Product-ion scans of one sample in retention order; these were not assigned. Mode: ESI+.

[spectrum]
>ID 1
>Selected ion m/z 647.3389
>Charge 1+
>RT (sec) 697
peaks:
	pico 71.9267 intens. 5
	pico 72.0381 intens. 2
	pico 527.3899 intens. 3
	pico 528.3939 intens. 1
	pico 647.3383 intens. 100

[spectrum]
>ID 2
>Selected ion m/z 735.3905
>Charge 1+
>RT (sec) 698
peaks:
	pico 81.9314 intens. 1
	pico 615.4412 intens. 3
	pico 616.4425 intens. 1
	pico 735.3907 intens. 100

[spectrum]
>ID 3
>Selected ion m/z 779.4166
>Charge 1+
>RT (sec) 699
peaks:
	pico 659.4690 intens. 2
	pico 660.4710 intens. 1
	pico 779.4161 intens. 100

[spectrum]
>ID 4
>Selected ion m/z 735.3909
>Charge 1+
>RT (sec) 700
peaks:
	pico 81.9313 intens. 1
	pico 615.4442 intens. 2
	pico 616.4376 intens. 1
	pico 735.3904 intens. 100

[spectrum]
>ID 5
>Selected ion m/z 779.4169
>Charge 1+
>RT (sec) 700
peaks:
	pico 659.4706 intens. 2
	pico 660.4647 intens. 1
	pico 779.4152 intens. 100

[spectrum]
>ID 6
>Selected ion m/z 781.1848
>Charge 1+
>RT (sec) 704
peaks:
	pico 68.9249 intens. 4
	pico 79.0240 intens. 4
	pico 167.9011 intens. 4
	pico 255.0113 intens. 6
	pico 257.3062 intens. 4
	pico 341.6637 intens. 4
	pico 365.0263 intens. 4
	pico 379.3622 intens. 4
	pico 427.3011 intens. 5
	pico 443.4677 intens. 5
	pico 454.2011 intens. 4
	pico 492.6804 intens. 4
	pico 581.6176 intens. 4
	pico 656.9824 intens. 4
	pico 781.1850 intens. 100

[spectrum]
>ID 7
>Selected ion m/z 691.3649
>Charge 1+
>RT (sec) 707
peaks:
	pico 64.0946 intens. 1
	pico 94.0893 intens. 1
	pico 142.9374 intens. 1
	pico 155.8399 intens. 1
	pico 159.0260 intens. 1
	pico 211.0947 intens. 3
	pico 317.1181 intens. 1
	pico 326.9984 intens. 1
	pico 353.6812 intens. 1
	pico 378.9867 intens. 1
	pico 435.2346 intens. 4
	pico 481.3864 intens. 1
	pico 501.1933 intens. 1
	pico 505.3449 intens. 2
	pico 571.4139 intens. 3
	pico 588.7967 intens. 1
	pico 691.3644 intens. 100

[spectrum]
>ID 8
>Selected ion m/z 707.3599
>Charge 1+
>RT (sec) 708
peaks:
	pico 60.0615 intens. 1
	pico 67.8956 intens. 1
	pico 98.8747 intens. 1
	pico 107.1184 intens. 2
	pico 132.9086 intens. 1
	pico 182.8418 intens. 1
	pico 254.8217 intens. 1
	pico 295.1537 intens. 1
	pico 364.0392 intens. 1
	pico 387.2311 intens. 2
	pico 469.6945 intens. 1
	pico 556.1318 intens. 1
	pico 587.4073 intens. 3
	pico 602.8900 intens. 1
	pico 707.3506 intens. 100

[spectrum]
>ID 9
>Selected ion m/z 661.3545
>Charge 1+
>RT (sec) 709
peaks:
	pico 89.9719 intens. 1
	pico 109.1006 intens. 1
	pico 156.1833 intens. 1
	pico 331.9903 intens. 1
	pico 368.2207 intens. 1
	pico 405.2219 intens. 2
	pico 467.3716 intens. 1
	pico 489.3565 intens. 3
	pico 541.4075 intens. 3
	pico 545.4436 intens. 1
	pico 547.4651 intens. 1
	pico 561.4772 intens. 1
	pico 661.3543 intens. 100

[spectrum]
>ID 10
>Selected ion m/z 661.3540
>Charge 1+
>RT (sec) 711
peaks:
	pico 62.0862 intens. 1
	pico 65.8847 intens. 1
	pico 66.9383 intens. 1
	pico 75.1024 intens. 1
	pico 81.8740 intens. 1
	pico 107.0946 intens. 1
	pico 191.1023 intens. 1
	pico 193.0804 intens. 1
	pico 195.0977 intens. 3
	pico 203.7925 intens. 1
	pico 267.3185 intens. 2
	pico 306.8655 intens. 1
	pico 333.1925 intens. 1
	pico 377.1915 intens. 2
	pico 405.2216 intens. 3
	pico 443.4823 intens. 1
	pico 443.7982 intens. 1
	pico 489.3477 intens. 7
	pico 489.4212 intens. 3
	pico 490.0240 intens. 2
	pico 503.3642 intens. 2
	pico 541.4012 intens. 4
	pico 547.6725 intens. 1
	pico 550.3489 intens. 1
	pico 561.4780 intens. 1
	pico 580.9704 intens. 1
	pico 599.5583 intens. 3
	pico 661.3541 intens. 100

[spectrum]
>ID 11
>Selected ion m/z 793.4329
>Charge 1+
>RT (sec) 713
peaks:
	pico 51.8965 intens. 3
	pico 75.0634 intens. 3
	pico 86.9680 intens. 3
	pico 128.0908 intens. 3
	pico 223.9071 intens. 3
	pico 251.1643 intens. 3
	pico 268.9286 intens. 3
	pico 289.2076 intens. 4
	pico 417.4750 intens. 3
	pico 492.3806 intens. 3
	pico 793.4230 intens. 100

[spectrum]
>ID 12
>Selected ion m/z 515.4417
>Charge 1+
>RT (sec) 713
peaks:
	pico 109.1005 intens. 2
	pico 515.4417 intens. 100

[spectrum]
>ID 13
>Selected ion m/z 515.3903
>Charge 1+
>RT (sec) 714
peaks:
	pico 515.2507 intens. 2
	pico 515.3870 intens. 100
	pico 515.4417 intens. 15
	pico 515.5323 intens. 1
	pico 515.5778 intens. 1

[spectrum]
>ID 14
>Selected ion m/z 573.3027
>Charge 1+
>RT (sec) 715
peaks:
	pico 56.9714 intens. 1
	pico 66.0281 intens. 1
	pico 77.9059 intens. 1
	pico 142.8424 intens. 1
	pico 153.8556 intens. 1
	pico 198.0280 intens. 1
	pico 332.7607 intens. 1
	pico 453.3501 intens. 3
	pico 515.4382 intens. 3
	pico 527.8942 intens. 1
	pico 573.3025 intens. 100

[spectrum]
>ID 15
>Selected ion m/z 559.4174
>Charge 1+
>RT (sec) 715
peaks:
	pico 142.9380 intens. 1
	pico 559.4152 intens. 100

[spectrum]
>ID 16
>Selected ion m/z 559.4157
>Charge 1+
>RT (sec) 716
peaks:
	pico 77.9664 intens. 1
	pico 85.9666 intens. 1
	pico 90.0974 intens. 1
	pico 440.2639 intens. 1
	pico 559.4112 intens. 100

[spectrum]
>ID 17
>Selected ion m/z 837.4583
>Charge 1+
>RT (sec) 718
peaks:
	pico 57.0606 intens. 5
	pico 58.0087 intens. 5
	pico 103.1189 intens. 6
	pico 148.1647 intens. 8
	pico 220.1111 intens. 5
	pico 227.2807 intens. 5
	pico 290.0321 intens. 8
	pico 314.1111 intens. 5
	pico 322.2428 intens. 5
	pico 351.3032 intens. 5
	pico 608.5828 intens. 6
	pico 637.4374 intens. 5
	pico 641.4320 intens. 5
	pico 717.5299 intens. 5
	pico 780.3165 intens. 6
	pico 837.4500 intens. 100

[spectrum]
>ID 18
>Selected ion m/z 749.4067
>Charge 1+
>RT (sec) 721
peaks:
	pico 61.9813 intens. 73
	pico 69.9696 intens. 82
	pico 141.1110 intens. 88
	pico 176.1172 intens. 88
	pico 344.0032 intens. 93
	pico 363.2461 intens. 91
	pico 479.2640 intens. 93
	pico 523.3546 intens. 100
	pico 605.3500 intens. 82

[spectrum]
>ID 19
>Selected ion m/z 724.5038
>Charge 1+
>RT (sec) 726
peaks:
	pico 50.0070 intens. 4
	pico 51.9125 intens. 4
	pico 51.9550 intens. 3
	pico 61.0347 intens. 4
	pico 65.0441 intens. 4
	pico 82.0992 intens. 4
	pico 82.9544 intens. 4
	pico 109.1005 intens. 6
	pico 179.1785 intens. 4
	pico 230.2499 intens. 5
	pico 266.7372 intens. 5
	pico 316.9239 intens. 4
	pico 362.8423 intens. 4
	pico 378.2780 intens. 4
	pico 381.0584 intens. 6
	pico 445.4540 intens. 5
	pico 493.2438 intens. 12
	pico 495.2590 intens. 12
	pico 497.9643 intens. 4
	pico 549.3107 intens. 100
	pico 551.3206 intens. 13
	pico 551.7239 intens. 5
	pico 605.3725 intens. 96
	pico 636.5143 intens. 4
	pico 661.4348 intens. 44
	pico 724.4963 intens. 11

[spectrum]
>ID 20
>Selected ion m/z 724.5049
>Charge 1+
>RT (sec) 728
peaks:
	pico 55.0300 intens. 2
	pico 63.0359 intens. 5
	pico 69.0487 intens. 1
	pico 81.0500 intens. 1
	pico 117.0203 intens. 1
	pico 123.0796 intens. 1
	pico 142.0485 intens. 1
	pico 312.8495 intens. 1
	pico 386.4107 intens. 1
	pico 422.4764 intens. 2
	pico 439.2018 intens. 15
	pico 455.1917 intens. 6
	pico 493.2482 intens. 4
	pico 495.2637 intens. 34
	pico 503.9669 intens. 2
	pico 511.2583 intens. 98
	pico 511.3131 intens. 2
	pico 529.2690 intens. 8
	pico 549.3102 intens. 8
	pico 551.3262 intens. 20
	pico 567.3210 intens. 100
	pico 567.3906 intens. 1
	pico 571.3085 intens. 2
	pico 585.3278 intens. 5
	pico 605.3682 intens. 4
	pico 607.3837 intens. 4
	pico 623.3827 intens. 42
	pico 627.3743 intens. 2
	pico 641.3938 intens. 3
	pico 679.4462 intens. 6
	pico 724.5078 intens. 4

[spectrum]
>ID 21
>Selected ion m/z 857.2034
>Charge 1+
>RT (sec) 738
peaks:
	pico 52.9100 intens. 1
	pico 95.1321 intens. 3
	pico 129.8253 intens. 2
	pico 196.0480 intens. 2
	pico 236.9547 intens. 2
	pico 298.8314 intens. 2
	pico 310.2032 intens. 2
	pico 509.0045 intens. 3
	pico 565.8694 intens. 2
	pico 852.5680 intens. 2
	pico 857.2007 intens. 100

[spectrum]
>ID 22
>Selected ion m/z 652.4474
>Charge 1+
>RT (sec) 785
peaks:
	pico 100.9426 intens. 6
	pico 108.9183 intens. 6
	pico 112.9175 intens. 6
	pico 119.0570 intens. 6
	pico 123.1499 intens. 6
	pico 138.0970 intens. 7
	pico 186.8150 intens. 7
	pico 213.8302 intens. 6
	pico 226.2692 intens. 6
	pico 331.2249 intens. 7
	pico 364.1863 intens. 6
	pico 390.6934 intens. 6
	pico 444.3249 intens. 9
	pico 460.4980 intens. 6
	pico 467.2342 intens. 27
	pico 537.3114 intens. 100

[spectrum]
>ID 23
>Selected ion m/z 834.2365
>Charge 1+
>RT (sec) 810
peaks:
	pico 91.0567 intens. 22
	pico 149.0437 intens. 15
	pico 167.0549 intens. 52
	pico 168.0543 intens. 10
	pico 221.0836 intens. 11
	pico 225.0418 intens. 26
	pico 226.0436 intens. 7
	pico 227.0222 intens. 6
	pico 239.0942 intens. 82
	pico 240.0952 intens. 26
	pico 241.0917 intens. 21
	pico 268.9773 intens. 7
	pico 277.7900 intens. 6
	pico 281.0484 intens. 7
	pico 285.0083 intens. 20
	pico 287.0057 intens. 9
	pico 299.0600 intens. 100
	pico 300.0616 intens. 39
	pico 301.0580 intens. 43
	pico 303.0184 intens. 15
	pico 344.9730 intens. 15
	pico 355.0681 intens. 83
	pico 356.0697 intens. 38
	pico 357.0662 intens. 59
	pico 359.0267 intens. 35
	pico 360.0272 intens. 22
	pico 361.0241 intens. 25
	pico 373.0781 intens. 15
	pico 374.0761 intens. 13
	pico 375.0737 intens. 11
	pico 415.0294 intens. 14
	pico 417.0296 intens. 13
	pico 418.9937 intens. 10
	pico 420.9886 intens. 9
	pico 523.3392 intens. 8
	pico 615.1868 intens. 5

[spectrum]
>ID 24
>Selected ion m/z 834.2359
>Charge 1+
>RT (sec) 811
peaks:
	pico 91.0566 intens. 24
	pico 141.0986 intens. 5
	pico 149.0445 intens. 16
	pico 167.0547 intens. 48
	pico 168.0549 intens. 9
	pico 221.0840 intens. 13
	pico 225.0416 intens. 33
	pico 226.0426 intens. 9
	pico 227.0223 intens. 11
	pico 239.0939 intens. 75
	pico 240.0947 intens. 23
	pico 241.0889 intens. 18
	pico 268.9781 intens. 10
	pico 285.0077 intens. 26
	pico 286.0085 intens. 8
	pico 299.0603 intens. 100
	pico 300.0610 intens. 36
	pico 301.0576 intens. 33
	pico 303.0192 intens. 16
	pico 304.0215 intens. 7
	pico 327.8177 intens. 5
	pico 344.9729 intens. 17
	pico 346.9738 intens. 11
	pico 355.0681 intens. 77
	pico 356.0693 intens. 46
	pico 357.0662 intens. 65
	pico 359.0275 intens. 41
	pico 360.0277 intens. 20
	pico 361.0237 intens. 31
	pico 373.0793 intens. 11
	pico 374.0799 intens. 5
	pico 375.0779 intens. 9
	pico 415.0336 intens. 8
	pico 417.0302 intens. 8
	pico 420.9905 intens. 9
	pico 696.6624 intens. 5

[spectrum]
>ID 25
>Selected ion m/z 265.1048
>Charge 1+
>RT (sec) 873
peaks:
	pico 72.0446 intens. 6
	pico 100.0751 intens. 100
	pico 107.0854 intens. 3
	pico 121.1008 intens. 2
	pico 123.0801 intens. 2
	pico 145.1021 intens. 3
	pico 145.8906 intens. 2
	pico 149.0964 intens. 2
	pico 161.0957 intens. 4
	pico 177.1273 intens. 3
	pico 191.1062 intens. 2
	pico 192.0645 intens. 2
	pico 193.9297 intens. 2
	pico 195.0653 intens. 4
	pico 198.1114 intens. 2
	pico 201.1271 intens. 2
	pico 201.9207 intens. 2
	pico 205.0856 intens. 4
	pico 205.1224 intens. 5
	pico 205.1580 intens. 3
	pico 207.0648 intens. 3
	pico 207.1008 intens. 2
	pico 211.0589 intens. 2
	pico 219.1023 intens. 3
	pico 219.1738 intens. 3
	pico 223.1127 intens. 4
	pico 247.0960 intens. 3
	pico 247.1304 intens. 9
	pico 247.1669 intens. 8
	pico 265.1032 intens. 32

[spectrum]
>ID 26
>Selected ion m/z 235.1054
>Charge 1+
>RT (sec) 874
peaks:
	pico 58.0346 intens. 1
	pico 94.0784 intens. 1
	pico 111.0531 intens. 16
	pico 119.0854 intens. 1
	pico 127.1245 intens. 1
	pico 131.9748 intens. 1
	pico 133.1016 intens. 1
	pico 135.0807 intens. 1
	pico 147.1167 intens. 1
	pico 151.0158 intens. 1
	pico 151.0384 intens. 48
	pico 151.0754 intens. 1
	pico 157.1015 intens. 1
	pico 161.0603 intens. 1
	pico 161.0962 intens. 1
	pico 175.0756 intens. 2
	pico 175.1111 intens. 2
	pico 175.1485 intens. 2
	pico 177.0916 intens. 1
	pico 177.1272 intens. 1
	pico 179.1066 intens. 1
	pico 189.0909 intens. 2
	pico 189.1281 intens. 1
	pico 189.1641 intens. 1
	pico 193.0864 intens. 1
	pico 193.1233 intens. 2
	pico 199.0759 intens. 1
	pico 199.1488 intens. 1
	pico 207.0546 intens. 1
	pico 207.1383 intens. 1
	pico 211.9277 intens. 1
	pico 217.0862 intens. 2
	pico 217.1228 intens. 2
	pico 217.1570 intens. 3
	pico 217.1943 intens. 1
	pico 235.1067 intens. 100

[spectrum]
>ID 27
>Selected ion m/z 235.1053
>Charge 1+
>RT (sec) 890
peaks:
	pico 105.0333 intens. 1
	pico 107.0860 intens. 1
	pico 109.0646 intens. 1
	pico 111.0531 intens. 17
	pico 113.9635 intens. 1
	pico 131.9749 intens. 1
	pico 133.1008 intens. 1
	pico 135.0803 intens. 1
	pico 137.0597 intens. 1
	pico 147.0793 intens. 1
	pico 147.1170 intens. 1
	pico 151.0385 intens. 48
	pico 159.0801 intens. 1
	pico 159.1169 intens. 1
	pico 161.0601 intens. 1
	pico 161.0960 intens. 1
	pico 161.1326 intens. 1
	pico 165.0909 intens. 1
	pico 175.0751 intens. 2
	pico 175.1120 intens. 2
	pico 175.1489 intens. 1
	pico 177.0913 intens. 1
	pico 179.1066 intens. 1
	pico 189.0909 intens. 2
	pico 189.1282 intens. 2
	pico 189.1632 intens. 1
	pico 193.0866 intens. 2
	pico 193.1220 intens. 2
	pico 197.9967 intens. 1
	pico 203.0698 intens. 1
	pico 207.1011 intens. 1
	pico 211.9276 intens. 1
	pico 217.0854 intens. 2
	pico 217.1219 intens. 3
	pico 217.1577 intens. 3
	pico 235.1064 intens. 100

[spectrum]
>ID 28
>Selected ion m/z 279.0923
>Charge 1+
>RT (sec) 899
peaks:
	pico 58.9085 intens. 1
	pico 60.8998 intens. 1
	pico 95.0848 intens. 1
	pico 96.9153 intens. 1
	pico 96.9650 intens. 1
	pico 106.8902 intens. 1
	pico 107.0843 intens. 1
	pico 109.0642 intens. 1
	pico 139.1110 intens. 1
	pico 146.8685 intens. 1
	pico 149.0954 intens. 1
	pico 161.0949 intens. 2
	pico 209.8233 intens. 1
	pico 219.0561 intens. 3
	pico 219.0989 intens. 2
	pico 219.1363 intens. 2
	pico 224.8186 intens. 1
	pico 229.0163 intens. 1
	pico 255.8761 intens. 1
	pico 258.2240 intens. 1
	pico 261.1098 intens. 2
	pico 261.1472 intens. 3
	pico 265.1993 intens. 1
	pico 279.0931 intens. 100

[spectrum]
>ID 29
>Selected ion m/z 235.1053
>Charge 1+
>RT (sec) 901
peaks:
	pico 97.0643 intens. 1
	pico 107.0846 intens. 1
	pico 111.0531 intens. 17
	pico 119.0852 intens. 1
	pico 123.0798 intens. 1
	pico 133.0999 intens. 1
	pico 147.0791 intens. 1
	pico 147.1162 intens. 1
	pico 151.0385 intens. 44
	pico 151.0745 intens. 1
	pico 151.1108 intens. 1
	pico 159.1156 intens. 1
	pico 161.0959 intens. 1
	pico 161.1309 intens. 1
	pico 163.1106 intens. 1
	pico 165.0894 intens. 1
	pico 175.0742 intens. 1
	pico 175.1105 intens. 1
	pico 175.1479 intens. 1
	pico 177.0900 intens. 1
	pico 177.1261 intens. 1
	pico 179.1060 intens. 1
	pico 189.0907 intens. 2
	pico 189.1267 intens. 2
	pico 189.1623 intens. 1
	pico 193.0851 intens. 1
	pico 193.1211 intens. 1
	pico 199.1461 intens. 1
	pico 203.0693 intens. 1
	pico 207.1001 intens. 1
	pico 207.1158 intens. 1
	pico 217.0851 intens. 2
	pico 217.1215 intens. 3
	pico 217.1579 intens. 2
	pico 217.1939 intens. 1
	pico 235.1059 intens. 100

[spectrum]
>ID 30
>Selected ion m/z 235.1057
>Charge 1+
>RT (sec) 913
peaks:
	pico 80.0056 intens. 2
	pico 95.0853 intens. 2
	pico 101.9368 intens. 1
	pico 109.0638 intens. 1
	pico 111.0530 intens. 17
	pico 119.0852 intens. 2
	pico 121.1002 intens. 1
	pico 123.0806 intens. 2
	pico 133.1004 intens. 2
	pico 135.1160 intens. 3
	pico 137.0598 intens. 1
	pico 147.0793 intens. 2
	pico 151.0383 intens. 56
	pico 161.0957 intens. 3
	pico 175.0391 intens. 2
	pico 175.0745 intens. 4
	pico 175.1111 intens. 3
	pico 175.1476 intens. 4
	pico 177.0901 intens. 2
	pico 179.1064 intens. 4
	pico 189.0563 intens. 2
	pico 189.0907 intens. 5
	pico 189.1271 intens. 3
	pico 193.0859 intens. 4
	pico 193.1214 intens. 3
	pico 199.1488 intens. 2
	pico 203.0691 intens. 2
	pico 207.0646 intens. 3
	pico 207.0808 intens. 3
	pico 207.1007 intens. 3
	pico 207.1373 intens. 2
	pico 217.0504 intens. 2
	pico 217.0848 intens. 6
	pico 217.1210 intens. 7
	pico 217.1586 intens. 7
	pico 235.1054 intens. 100

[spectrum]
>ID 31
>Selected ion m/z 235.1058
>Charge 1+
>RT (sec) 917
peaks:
	pico 55.9171 intens. 2
	pico 59.0149 intens. 2
	pico 91.9882 intens. 2
	pico 93.0699 intens. 2
	pico 111.0530 intens. 17
	pico 119.0857 intens. 4
	pico 137.0955 intens. 3
	pico 147.0806 intens. 5
	pico 147.1169 intens. 3
	pico 151.0385 intens. 48
	pico 157.0448 intens. 2
	pico 161.0600 intens. 2
	pico 161.0958 intens. 6
	pico 161.1494 intens. 2
	pico 175.0755 intens. 6
	pico 175.1119 intens. 5
	pico 175.1481 intens. 4
	pico 179.0699 intens. 2
	pico 179.1070 intens. 3
	pico 189.0911 intens. 7
	pico 189.1266 intens. 5
	pico 189.1627 intens. 4
	pico 191.1063 intens. 2
	pico 193.0861 intens. 3
	pico 193.1221 intens. 4
	pico 207.0812 intens. 4
	pico 207.1022 intens. 5
	pico 207.1359 intens. 2
	pico 217.0499 intens. 6
	pico 217.0857 intens. 10
	pico 217.1221 intens. 9
	pico 217.1580 intens. 8
	pico 226.1599 intens. 2
	pico 235.1068 intens. 100

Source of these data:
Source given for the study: environmental samples
Mass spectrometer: LTQ Orbitrap Elite
Material: sea spray aerosol on filter
Study: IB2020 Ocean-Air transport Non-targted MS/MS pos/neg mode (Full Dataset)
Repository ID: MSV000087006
